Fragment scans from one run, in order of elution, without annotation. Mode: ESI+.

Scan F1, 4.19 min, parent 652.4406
m/z 131.0753[6], 133.0911[100], 134.0938[9], 175.1029[8], 177.1187[60], 178.1210[5], 221.1458[13], 265.1747[6], 309.2015[5], 353.2303[4], 635.4109[15], 636.4124[7], 652.4381[9]

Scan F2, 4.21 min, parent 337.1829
m/z 133.0902[20], 139.0560[21], 145.0228[48], 161.0711[21], 163.0335[35], 174.0788[22], 189.0516[45], 196.0925[29], 205.1011[19], 207.0607[47], 218.1069[48], 233.0800[76], 251.0884[59], 277.1065[51], 293.1536[19], 315.1697[37], 321.1366[33], 337.1809[100]

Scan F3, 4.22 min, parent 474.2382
m/z 126.0948[3], 180.1090[3], 281.1006[9], 299.1115[83], 300.1143[17], 317.1228[100], 318.1253[20]

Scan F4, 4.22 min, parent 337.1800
m/z 100.9970[18], 120.0862[17], 145.0217[43], 160.0817[24], 161.0718[35], 163.0335[18], 174.0782[30], 189.0488[36], 196.0906[25], 205.0967[18], 207.0595[26], 233.0761[48], 251.0861[31], 277.1013[34], 315.1619[34], 321.1340[20], 322.1333[20], 337.1818[100]

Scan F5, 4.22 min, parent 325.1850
m/z 136.0798[61], 137.0840[6], 164.0754[100], 165.0782[13], 166.0889[3], 182.0858[16]

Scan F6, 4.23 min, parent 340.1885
m/z 120.0852[30], 126.0964[46], 133.0934[35], 152.0742[33], 160.0781[100], 162.0922[35], 164.0740[67], 176.0720[37], 180.1041[60], 185.0940[30], 189.0516[31], 195.0886[38], 214.1108[38], 221.0742[33], 233.0807[67], 322.1261[97], 323.1351[29], 337.6786[31]

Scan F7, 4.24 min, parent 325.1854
m/z 136.0801[55], 137.0834[5], 164.0756[100], 165.0781[11], 182.0863[17]

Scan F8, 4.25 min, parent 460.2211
m/z 126.0944[5], 138.0993[5], 157.1037[5], 187.1500[4], 201.1294[4], 207.1177[4], 281.0993[17], 282.1016[5], 299.1114[100], 300.1134[18], 301.1209[5], 303.1650[4], 317.1222[97], 318.1227[18], 319.1280[8], 413.2961[7], 414.2998[5], 460.2162[8]

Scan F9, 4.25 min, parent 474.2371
m/z 120.0854[4], 126.0952[4], 136.0787[3], 215.1452[5], 229.1603[4], 281.1002[9], 299.1112[76], 300.1131[16], 317.1223[100], 318.1260[19]

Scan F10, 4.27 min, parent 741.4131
m/z 129.1071[1], 133.0892[1], 141.0587[1], 142.0572[1], 152.0766[1], 164.0750[1], 166.0928[1], 182.0859[1], 211.1130[1], 213.1316[1], 227.1073[1], 258.1207[1], 267.1477[1], 303.1746[1], 399.1817[1], 721.4172[1], 739.2690[1], 741.4132[100]

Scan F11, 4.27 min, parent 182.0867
m/z 94.0713[12], 102.0917[12], 108.0498[13], 108.0843[30], 113.9644[22], 115.9788[12], 118.9496[12], 119.0550[15], 127.0547[15], 136.0812[100], 137.0805[17], 147.1267[13], 153.1128[13], 154.0119[13], 154.1205[13], 164.0748[19], 165.0855[16], 168.0254[13]

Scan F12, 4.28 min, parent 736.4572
m/z 99.0457[14], 111.0476[26], 125.0594[10], 133.0900[100], 155.0738[58], 156.0796[12], 173.0855[17], 177.1166[51], 201.1253[15], 261.1428[12], 286.1569[14], 287.1587[20], 331.1841[10], 372.2451[13], 383.2164[10], 719.4245[45], 720.4196[18], 736.4556[21]

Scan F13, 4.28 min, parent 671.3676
m/z 120.0867[6], 136.0781[7], 137.0850[6], 180.1058[7], 181.1100[7], 182.0832[7], 187.1127[6], 230.1543[6], 240.0941[6], 276.1414[6], 315.1408[7], 347.1683[11], 349.1429[6], 370.1423[6], 523.2889[6], 613.3583[8], 668.3337[6], 671.3705[100]

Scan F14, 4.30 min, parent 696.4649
m/z 131.0750[6], 133.0905[100], 134.0943[9], 175.1020[11], 177.1176[56], 178.1212[5], 219.1295[4], 221.1449[13], 265.1748[9], 309.2002[7], 353.2318[4], 397.2573[4], 679.4354[20], 680.4366[7], 696.4625[14]

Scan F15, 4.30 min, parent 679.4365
m/z 131.0744[5], 133.0903[100], 134.0937[6], 175.1028[10], 177.1170[49], 178.1226[5], 221.1443[9], 343.1766[15], 679.4342[4]

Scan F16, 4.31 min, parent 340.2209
m/z 102.0706[14], 107.0498[10], 124.0829[21], 133.0904[100], 134.0974[8], 136.0792[20], 146.0959[9], 150.0954[9], 159.1090[10], 164.0757[54], 177.1180[40], 180.1071[11], 182.0894[12], 215.0860[9], 221.1283[9], 265.1180[11], 289.1867[9], 322.1385[12]

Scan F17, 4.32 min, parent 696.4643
m/z 117.0953[7], 131.0756[7], 133.0908[100], 134.0937[6], 175.1025[11], 177.1178[55], 178.1200[4], 219.1314[4], 221.1461[16], 265.1750[9], 309.1989[5], 353.2278[3], 373.1499[4], 397.2604[4], 679.4370[23], 680.4363[7], 696.4597[13]

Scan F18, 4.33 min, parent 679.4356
m/z 103.0431[6], 131.0753[11], 133.0907[100], 134.0940[7], 160.0947[6], 175.0994[9], 177.1185[54], 180.1093[11], 219.1324[6], 221.1435[19], 223.1550[6], 229.1617[6], 322.1520[5], 343.1774[91], 344.1797[20], 510.2383[9], 511.2491[11], 677.3121[6]

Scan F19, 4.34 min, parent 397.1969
m/z 91.0582[5], 117.0747[12], 118.0708[33], 119.0732[3], 130.0703[8], 131.0778[10], 132.0848[3], 144.0864[12], 146.1019[9], 162.0970[6], 164.0771[30], 190.0954[100], 191.0966[16], 235.1166[4], 351.1878[91], 352.1882[37], 353.1905[5], 397.1929[11]

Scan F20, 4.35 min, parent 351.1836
m/z 120.0869[18], 131.0741[13], 133.0912[23], 136.0796[19], 144.0864[22], 155.0886[15], 168.0590[12], 175.1285[13], 177.1195[13], 190.0938[21], 196.1034[100], 197.1070[14], 227.1239[13], 254.0618[15], 331.1704[14], 332.1687[14], 334.2312[13], 351.1886[18]

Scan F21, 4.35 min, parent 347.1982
m/z 123.0475[51], 133.0852[27], 136.0771[21], 137.0641[22], 147.0494[100], 148.0511[30], 161.0654[65], 169.0715[23], 173.1045[20], 180.1073[54], 199.1095[21], 202.0871[22], 213.0987[20], 223.1177[28], 237.1500[23], 277.0937[25], 295.1094[34], 347.2027[28]

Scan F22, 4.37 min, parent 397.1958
m/z 117.0743[7], 118.0706[23], 130.0701[5], 131.0781[7], 144.0867[8], 146.1022[6], 162.0973[4], 164.0771[20], 190.0948[95], 191.0968[12], 351.1869[100], 352.1873[24], 353.1896[3], 397.1919[6]

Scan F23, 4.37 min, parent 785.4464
m/z 133.0911[1], 139.0451[1], 151.0436[1], 155.0716[2], 177.1157[1], 180.1078[1], 190.0981[1], 199.1084[1], 229.1599[1], 247.1173[1], 326.1776[1], 351.1801[1], 397.1916[3], 398.1989[1], 543.2596[1], 764.4853[1], 783.3383[1], 785.4466[100]

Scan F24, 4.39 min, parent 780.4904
m/z 133.0910[100], 155.0757[32], 173.0881[23], 175.1044[12], 177.1188[52], 180.1042[15], 199.1060[25], 221.1467[14], 261.1410[16], 287.1612[18], 305.1648[25], 305.1969[13], 349.2010[11], 397.1867[20], 763.4586[34], 764.4665[21], 778.4161[10], 780.4842[16]

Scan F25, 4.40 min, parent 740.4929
m/z 117.0949[4], 131.0746[6], 133.0908[100], 134.0943[6], 175.1037[9], 177.1185[63], 178.1212[6], 219.1319[6], 221.1460[17], 265.1746[9], 309.2032[6], 353.2291[5], 723.4651[23], 724.4683[10], 725.4706[4], 740.4897[19]

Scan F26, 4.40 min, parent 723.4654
m/z 131.0747[13], 133.0907[100], 134.0934[10], 175.1022[19], 177.1184[59], 178.1224[6], 180.1084[6], 219.1308[6], 221.1452[10], 235.1491[6], 261.1714[4], 265.1737[7], 284.2064[5], 309.2007[4], 353.2311[5], 397.1851[6], 397.2516[6], 723.4722[4]

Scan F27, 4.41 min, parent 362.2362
m/z 102.0715[34], 120.0866[12], 124.0816[15], 128.0706[12], 133.0656[12], 133.0900[100], 144.0939[15], 146.0979[15], 150.0956[20], 157.1048[16], 162.0979[13], 176.1124[16], 177.1191[30], 180.1094[17], 199.1572[14], 200.1416[12], 205.0548[16], 209.1404[11]

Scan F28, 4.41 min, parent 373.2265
m/z 102.0720[36], 120.1020[16], 130.0883[16], 133.0907[100], 134.0952[17], 140.0772[16], 144.0800[31], 146.1055[18], 158.0627[17], 166.0943[20], 174.0898[15], 177.1167[82], 180.1086[15], 263.1201[15], 271.1554[30], 311.1362[18], 316.1487[17], 371.2115[52]

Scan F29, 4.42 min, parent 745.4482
m/z 133.0895[2], 177.1160[1], 178.1169[1], 300.1717[1], 743.3571[1], 745.4481[100]

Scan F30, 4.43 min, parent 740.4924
m/z 131.0751[5], 133.0907[100], 134.0931[10], 136.0823[4], 175.1005[12], 177.1181[65], 178.1213[10], 180.1085[5], 219.1330[5], 221.1453[17], 265.1717[8], 266.1787[4], 309.2001[4], 353.2297[8], 397.2548[4], 723.4622[14], 724.4611[11], 740.4897[21]

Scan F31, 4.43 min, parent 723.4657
m/z 117.0961[14], 131.0709[12], 133.0906[100], 134.0923[12], 142.0935[12], 159.1030[12], 175.1039[23], 177.1184[59], 178.1209[13], 180.1074[20], 221.1453[15], 229.1593[20], 258.1260[13], 261.1783[15], 284.2130[13], 419.1347[11], 709.4931[16], 723.4567[12]

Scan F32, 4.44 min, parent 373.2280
m/z 110.0749[42], 120.0842[75], 133.0912[68], 144.0801[30], 150.0996[31], 170.0641[44], 177.1170[58], 180.1098[100], 185.1386[44], 186.0880[33], 216.1509[32], 229.0996[32], 256.1228[30], 257.1792[40], 263.1499[39], 296.1021[38], 311.1788[33], 371.2050[44]

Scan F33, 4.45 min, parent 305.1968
m/z 108.0856[18], 120.0846[16], 121.0937[18], 124.0798[20], 126.0957[6], 134.1001[9], 138.0951[16], 148.0832[6], 162.0956[7], 166.0910[10], 175.1183[8], 176.0771[7], 180.1081[100], 181.1096[13], 201.0974[7], 206.1298[8], 215.0929[6], 227.1263[8]

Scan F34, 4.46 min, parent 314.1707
m/z 103.0586[16], 107.0524[28], 121.0906[17], 126.0954[100], 133.0694[35], 145.0687[24], 152.0777[14], 161.0659[22], 187.0844[16], 194.1252[26], 196.1394[33], 208.1401[22], 224.1400[19], 236.1370[32], 250.1531[32], 253.0945[15], 263.1158[25], 267.1117[14]

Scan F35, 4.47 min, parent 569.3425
m/z 101.0769[7], 120.0860[16], 136.0810[10], 164.0782[8], 166.0911[10], 180.1082[14], 183.0925[7], 211.1152[8], 215.1491[11], 219.1192[9], 229.1639[8], 249.0864[7], 264.1037[13], 339.1736[12], 386.1478[6], 553.2928[7], 567.3238[16], 569.3354[100]

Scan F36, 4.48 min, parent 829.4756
m/z 110.0703[1], 133.0882[3], 147.0868[1], 155.0776[2], 180.1137[2], 185.0944[1], 287.1399[1], 305.2016[2], 314.1704[1], 316.1153[1], 317.1519[1], 343.2138[1], 385.1908[1], 502.2545[1], 602.2752[1], 826.3539[1], 827.5154[1], 829.4745[100]

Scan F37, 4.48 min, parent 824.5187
m/z 111.0520[17], 131.0757[21], 133.0913[100], 155.0759[46], 173.0895[22], 177.1181[59], 199.1039[19], 217.1119[14], 243.1343[19], 305.1752[21], 314.1748[19], 331.1893[16], 419.2358[15], 807.4980[40], 808.5060[15], 821.4245[15], 822.3884[13], 824.5166[18]

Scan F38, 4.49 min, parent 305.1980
m/z 108.0851[13], 120.0847[11], 121.0914[13], 124.0800[12], 136.0817[4], 138.0965[26], 158.0974[4], 160.0440[4], 162.0975[12], 166.0930[12], 168.1039[5], 172.0372[5], 180.1090[100], 181.1129[9], 191.1212[5], 229.0874[5], 245.1751[21], 260.1410[4]

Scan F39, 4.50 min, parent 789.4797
m/z 133.0904[1], 134.0948[1], 155.0765[1], 177.1194[1], 182.0867[1], 786.4396[1], 787.4456[1], 789.4805[100]

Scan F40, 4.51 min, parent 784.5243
m/z 131.0746[8], 133.0914[100], 134.0924[9], 175.1040[11], 176.1063[3], 177.1189[55], 178.1208[5], 180.1078[3], 219.1345[5], 221.1460[16], 229.1666[4], 265.1738[9], 309.2033[5], 353.2316[5], 441.2881[3], 767.4968[20], 768.4980[8], 784.5256[24]

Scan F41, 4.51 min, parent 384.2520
m/z 102.0729[90], 107.0665[19], 117.0978[20], 120.0865[36], 124.0845[23], 130.0640[16], 133.0920[100], 144.0876[58], 159.0856[16], 164.0785[19], 169.0996[18], 180.1083[92], 181.1087[19], 239.1485[20], 256.0827[16], 260.1373[34], 303.1890[18], 368.2108[23]

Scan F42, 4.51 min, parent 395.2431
m/z 117.0761[6], 118.0698[12], 131.0792[7], 133.0909[8], 138.0968[5], 144.0865[11], 150.0995[5], 164.0757[14], 177.1166[9], 180.1092[22], 190.0937[63], 191.0934[5], 259.1161[8], 272.1389[100], 273.1391[15], 351.1846[76], 352.1863[13], 381.1969[5]

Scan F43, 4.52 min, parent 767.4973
m/z 130.0533[14], 133.0916[100], 155.0778[17], 177.1185[61], 178.1236[15], 180.1096[41], 182.0872[28], 221.1487[15], 245.1795[17], 301.1559[17], 307.2096[16], 397.2310[14], 403.1217[14], 403.2108[15], 429.2463[15], 431.7043[14], 477.2255[14], 677.2452[14]

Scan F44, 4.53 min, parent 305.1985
m/z 95.0902[3], 108.0846[11], 120.0857[16], 121.0926[13], 123.0773[4], 124.0811[17], 134.1037[4], 136.0797[5], 138.0965[25], 162.0984[12], 166.0927[17], 167.1010[7], 180.1087[100], 181.1123[11], 200.1508[4], 217.1801[4], 232.1447[4], 245.1739[20]

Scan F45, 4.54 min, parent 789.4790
m/z 155.0751[6], 173.0871[2], 180.1084[6], 182.0883[3], 229.1641[5], 237.1410[2], 241.0911[2], 245.1993[3], 247.1892[2], 255.1568[2], 305.2011[4], 343.1768[2], 357.2433[2], 370.2381[2], 448.2865[2], 608.2877[2], 786.4528[3], 789.4803[100]

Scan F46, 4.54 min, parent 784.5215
m/z 110.0786[14], 133.0906[100], 134.0928[16], 136.0798[24], 156.0781[15], 164.0738[16], 175.1025[14], 177.1189[64], 180.1091[31], 182.0898[25], 221.1491[13], 229.1684[15], 265.1736[18], 305.1955[24], 309.2051[20], 557.3143[15], 767.4957[27], 784.5248[22]

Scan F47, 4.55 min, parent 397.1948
m/z 117.0763[11], 118.0696[20], 130.0721[5], 131.0799[5], 144.0847[8], 162.0975[5], 164.0776[29], 180.1087[5], 190.0934[92], 191.0960[12], 212.1149[9], 272.1389[100], 273.1418[19], 295.1584[10], 351.1834[95], 352.1895[19], 353.1915[6], 395.2103[15]

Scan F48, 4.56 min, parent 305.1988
m/z 95.0896[5], 108.0845[16], 120.0856[11], 121.0935[10], 122.1007[4], 124.0803[19], 138.0965[17], 162.0986[12], 166.0930[14], 167.0997[3], 168.1089[4], 180.1089[100], 181.1119[11], 182.1187[3], 245.1743[19]

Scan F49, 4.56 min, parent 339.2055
m/z 126.0959[5], 136.0813[53], 164.0770[100], 165.0804[11], 180.1070[3], 182.0883[23]

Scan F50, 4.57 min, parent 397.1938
m/z 117.0754[10], 118.0712[23], 119.0741[6], 131.0794[6], 144.0860[8], 146.1043[7], 162.1011[9], 164.0784[8], 180.1094[10], 190.0938[75], 191.0969[8], 259.1193[6], 272.1384[63], 273.1425[12], 351.1848[100], 352.1876[17], 395.2126[13], 397.1973[7]

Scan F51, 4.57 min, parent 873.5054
m/z 99.0483[2], 113.0678[2], 120.0857[2], 133.0919[2], 136.0797[4], 155.0782[3], 173.0830[3], 180.1084[3], 215.1494[3], 228.1410[2], 229.1602[4], 246.0621[2], 257.0627[2], 305.1977[3], 342.2271[3], 415.1626[2], 446.2186[2], 873.5051[100]

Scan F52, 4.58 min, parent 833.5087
m/z 131.0753[1], 133.0911[2], 134.0951[1], 155.0753[1], 177.1171[1], 180.1091[1], 221.1488[1], 229.1651[1], 305.2018[1], 812.5211[1], 829.4847[1], 829.5731[1], 830.4893[1], 833.5104[100]

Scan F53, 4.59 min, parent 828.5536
m/z 131.0770[6], 133.0918[100], 134.0952[6], 175.1042[14], 177.1194[59], 178.1234[4], 180.1099[5], 219.1337[7], 221.1459[23], 265.1748[7], 305.1997[4], 309.2030[10], 353.2340[7], 485.3160[4], 811.5330[19], 812.5328[8], 813.5475[4], 828.5536[25]

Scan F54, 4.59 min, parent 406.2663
m/z 102.0714[36], 111.0510[13], 124.0896[13], 133.0916[78], 137.0638[12], 144.0865[12], 155.1067[10], 166.0871[14], 171.1055[11], 177.1205[31], 180.1100[100], 181.1113[19], 195.1601[10], 207.0911[11], 213.1007[12], 215.1017[10], 261.1132[33], 305.1983[14]

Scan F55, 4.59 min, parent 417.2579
m/z 130.0704[16], 132.0888[12], 133.0927[44], 144.0851[22], 159.0966[34], 164.1140[9], 170.0651[13], 177.1190[42], 180.1089[100], 187.0952[14], 200.1527[15], 203.1114[9], 211.1297[10], 221.1497[10], 255.1687[9], 272.1846[15], 273.1349[9], 295.1644[10]

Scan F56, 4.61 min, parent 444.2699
m/z 126.0967[7], 134.0656[8], 150.0605[11], 152.0769[24], 154.0911[10], 166.0922[10], 168.1086[13], 180.1114[7], 227.1289[10], 228.1350[10], 229.1426[12], 241.1443[8], 283.1566[17], 299.1522[7], 301.1679[100], 302.1710[22], 317.1634[11], 444.2695[16]

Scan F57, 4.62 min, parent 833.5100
m/z 130.0966[2], 133.0915[3], 141.0583[3], 155.0776[3], 166.0919[2], 177.1225[2], 180.1096[4], 181.1106[2], 305.2014[4], 306.2005[3], 312.1624[2], 324.0971[2], 385.1418[3], 386.2008[2], 592.3694[2], 830.3981[2], 830.4669[2], 833.5103[100]

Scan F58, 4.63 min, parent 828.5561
m/z 133.0918[100], 153.0607[20], 155.0776[22], 166.0978[17], 175.1043[22], 177.1199[77], 178.1277[17], 180.1075[48], 203.0883[18], 221.1464[25], 272.1329[19], 296.1817[17], 305.1977[50], 344.1674[16], 404.1835[17], 444.2693[27], 811.5124[21], 828.5626[33]

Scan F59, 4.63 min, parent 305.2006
m/z 95.0900[4], 108.0861[17], 120.0863[11], 121.0939[9], 124.0818[16], 138.0977[21], 162.0978[8], 166.0936[14], 167.1006[5], 168.1087[3], 180.1103[100], 181.1127[11], 217.1788[3], 245.1757[17]

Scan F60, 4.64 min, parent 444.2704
m/z 126.0962[9], 134.0668[10], 150.0617[14], 152.0778[29], 154.0934[11], 166.0911[7], 168.1080[17], 180.1112[9], 227.1277[8], 229.1437[11], 241.1461[10], 283.1563[12], 299.1511[11], 301.1682[100], 302.1718[22], 317.1638[22], 319.1791[7], 444.2700[21]

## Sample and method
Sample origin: Homo sapiens
Mass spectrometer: maXis
Study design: MS/MS data were collected from human stool samples in a time course study.
Material: stool
Method: maXis instrument, MS/MS
Data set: Human Stool Study from Human Stool
